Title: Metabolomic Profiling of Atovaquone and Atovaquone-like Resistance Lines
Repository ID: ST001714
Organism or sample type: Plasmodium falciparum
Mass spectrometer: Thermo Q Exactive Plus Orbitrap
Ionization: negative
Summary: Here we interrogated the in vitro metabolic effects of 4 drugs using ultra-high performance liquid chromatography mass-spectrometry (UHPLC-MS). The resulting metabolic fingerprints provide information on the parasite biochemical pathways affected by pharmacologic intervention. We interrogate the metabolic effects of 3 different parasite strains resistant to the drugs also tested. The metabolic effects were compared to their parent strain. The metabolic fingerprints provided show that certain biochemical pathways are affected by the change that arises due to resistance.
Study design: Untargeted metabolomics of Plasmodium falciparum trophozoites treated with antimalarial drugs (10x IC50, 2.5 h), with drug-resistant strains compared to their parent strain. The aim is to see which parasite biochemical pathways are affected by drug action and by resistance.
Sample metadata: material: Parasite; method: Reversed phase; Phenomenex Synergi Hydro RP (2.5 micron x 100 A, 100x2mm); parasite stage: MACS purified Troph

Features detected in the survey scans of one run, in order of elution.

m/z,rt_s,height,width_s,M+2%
373.165,87,7.2e5,7,4
217.119,87,6.2e5,7,-
191.073,87,3.7e5,5,-
196.059,87,2.1e5,9,-
149.045,87,1.7e5,15,-
227.077,87,1.3e5,6,-
190.077,87,1.1e5,4,-
285.119,87,1.0e5,6,-
278.124,88,2.7e5,6,-
250.129,88,2.3e5,5,-
141.092,88,1.6e5,20,-
154.062,88,1.4e5,11,-
154.027,88,1.3e5,11,-
502.160,88,1.3e5,11,-
405.081,89,1.3e5,8,-
369.188,89,1.1e5,5,-
303.013,89,9.3e4,11,-
222.015,89,7.1e5,9,-
187.109,89,5.1e5,5,-
324.083,89,4.3e5,9,-
165.077,89,1.6e5,7,-
237.989,89,1.1e5,9,-
276.085,89,9.4e4,6,-
171.043,90,1.6e5,7,-
255.108,90,9.9e4,7,-
304.018,91,1.1e5,7,-
401.097,91,1.4e5,8,-
209.067,92,5.0e5,6,-
304.080,92,2.2e5,5,-
309.130,92,1.2e5,8,-
316.151,92,1.2e5,4,-
199.038,92,5.3e5,5,26
283.105,92,2.1e5,5,-
229.083,92,1.2e5,7,-
251.113,92,1.1e5,6,-
526.172,92,1.1e5,6,-
381.141,94,1.2e5,6,-
296.135,95,6.0e5,5,-
376.152,95,4.5e5,6,4
214.049,95,3.5e5,7,6
212.060,95,3.4e5,5,-
279.073,95,3.1e5,6,-
337.136,95,2.1e5,5,-
271.107,95,2.0e5,4,-
402.199,95,1.8e5,7,-
208.119,95,1.4e5,7,-
174.030,95,1.2e5,6,-
394.194,95,1.1e5,4,-
233.151,95,1.0e5,4,-
279.156,95,9.8e4,5,-
280.078,95,3.1e5,7,-
193.072,95,1.8e5,8,-
276.109,95,1.1e5,5,-
274.061,96,1.6e5,7,-
184.059,96,9.8e4,7,-
393.071,97,1.8e5,10,-
211.001,98,6.0e5,10,-
271.022,98,4.0e5,10,-
282.156,99,2.1e5,5,-
267.132,99,4.3e5,4,-
310.151,100,3.4e5,10,-
292.140,100,1.8e5,4,-
291.073,100,1.3e5,6,-
311.138,100,3.6e5,6,-
224.060,100,2.4e5,6,-
388.153,100,1.9e5,6,-
220.119,100,1.2e5,6,-
279.132,101,5.0e5,5,-
308.135,101,1.2e5,6,-
361.136,101,1.1e5,5,-
267.989,101,9.3e4,7,-
226.049,102,2.5e5,6,-
286.061,102,1.6e5,7,-
162.077,102,4.6e5,84,-
292.078,102,3.2e5,8,-
148.061,102,3.2e5,29,-
294.156,102,2.7e5,7,-
222.098,102,1.6e5,108,-
186.030,102,1.0e5,7,-
247.049,105,2.4e5,20,-
201.053,105,1.0e5,6,-
211.082,105,1.0e5,7,-
213.124,106,2.7e5,9,-
173.093,107,7.2e5,7,2
255.096,107,9.9e4,7,-
401.098,108,9.9e4,13,-
305.023,110,3.0e5,11,-
169.048,110,2.9e5,48,-
127.001,110,2.3e5,41,-
238.994,110,1.3e5,14,-
320.997,110,1.0e5,19,-
116.972,110,9.4e4,39,-
96.970,112,4.2e5,27,-
177.077,113,3.2e5,6,-
246.021,115,1.9e5,7,-
330.123,115,1.7e5,5,-
287.962,115,1.1e5,7,-
206.002,115,1.0e5,7,-
149.047,116,5.7e5,6,4
96.970,116,4.1e5,6,-
319.077,116,3.8e5,4,7
312.050,116,2.9e5,8,5
244.031,116,2.0e5,6,-
306.033,116,1.7e5,7,-
216.031,116,1.0e5,7,-
132.012,119,2.5e5,4,-
214.016,119,1.3e5,3,-
96.970,120,4.5e5,6,-
191.073,120,1.2e5,58,-
253.086,121,7.1e5,4,5
205.072,122,9.8e4,7,-
500.236,124,2.3e5,6,-
269.081,124,1.1e5,10,-
196.074,125,1.6e5,6,-
217.119,127,5.5e5,11,-
96.970,128,4.6e5,5,-
341.183,128,1.9e5,15,-
103.040,130,1.8e5,70,-
409.099,130,4.6e5,22,2
166.051,130,1.1e5,9,-
234.976,137,4.7e5,27,38
299.006,137,4.5e5,26,-
159.939,137,2.3e5,46,-
198.932,137,2.1e5,23,-
308.125,137,2.1e5,5,-
178.973,137,2.0e5,37,-
203.973,137,1.1e5,38,-
135.045,137,1.1e5,84,-
294.094,142,2.6e5,16,-
201.025,142,2.3e5,2,-
130.072,142,1.3e5,2,-
436.240,144,3.2e5,6,-
310.151,144,1.5e5,7,-
313.153,144,1.5e5,8,-
261.182,145,4.4e5,5,-
228.064,145,2.9e5,19,-
222.135,145,2.8e5,8,-
299.138,145,2.4e5,5,-
131.084,145,1.9e5,8,-
430.223,145,1.7e5,5,-
576.283,145,1.2e5,5,-
190.043,145,9.9e4,9,-
270.005,145,5.3e5,8,3
288.076,145,4.6e5,23,-
188.046,145,3.2e5,10,-
365.167,145,2.7e5,8,-
312.166,145,2.3e5,7,-
359.150,145,2.3e5,7,-
250.046,145,2.2e5,8,-
415.124,145,1.8e5,13,-
303.041,145,1.6e5,9,-
434.135,145,1.4e5,6,-
374.115,145,1.0e5,7,-
231.135,147,1.8e5,5,-
373.209,147,1.2e5,5,-
201.025,148,2.0e5,4,15
198.075,148,1.6e5,16,-
333.049,148,1.6e5,7,-
299.006,151,2.0e5,7,-
198.932,151,1.2e5,6,-
370.080,152,1.0e5,16,-
130.101,153,9.8e4,9,-
359.150,155,2.2e5,8,-
299.138,155,1.8e5,7,-
436.240,156,2.3e5,5,-
430.223,156,1.8e5,6,-
363.062,156,1.3e5,10,-
487.252,156,1.2e5,7,-
222.135,156,3.6e5,8,-
131.084,156,2.4e5,8,-
576.283,156,1.3e5,4,-
310.151,156,1.3e5,7,-
374.115,156,1.1e5,6,-
505.209,156,9.7e4,6,-
486.220,157,1.9e5,6,-
434.135,157,1.4e5,7,-
480.203,157,1.2e5,6,-
160.936,157,1.9e5,2,-
201.025,158,5.0e5,2,-
226.145,158,2.3e5,2,-
343.037,158,1.2e5,3,-
536.199,158,1.2e5,6,-
349.117,158,1.1e5,6,-
238.025,159,1.7e5,8,-
300.025,159,1.2e5,9,-
216.043,159,1.1e5,6,-
181.064,159,1.0e5,7,-
586.178,159,1.0e5,5,-
130.074,159,1.1e5,5,-
276.054,160,6.0e5,8,4
217.083,160,3.6e5,7,-
260.089,160,3.3e5,7,4
118.927,160,2.8e5,75,-
278.043,160,2.1e5,8,-
399.096,160,1.4e5,6,-
163.040,160,1.0e5,7,-
233.078,160,6.0e5,7,-
319.984,160,2.4e5,10,-
392.108,162,1.6e5,6,-
342.128,162,1.1e5,7,-
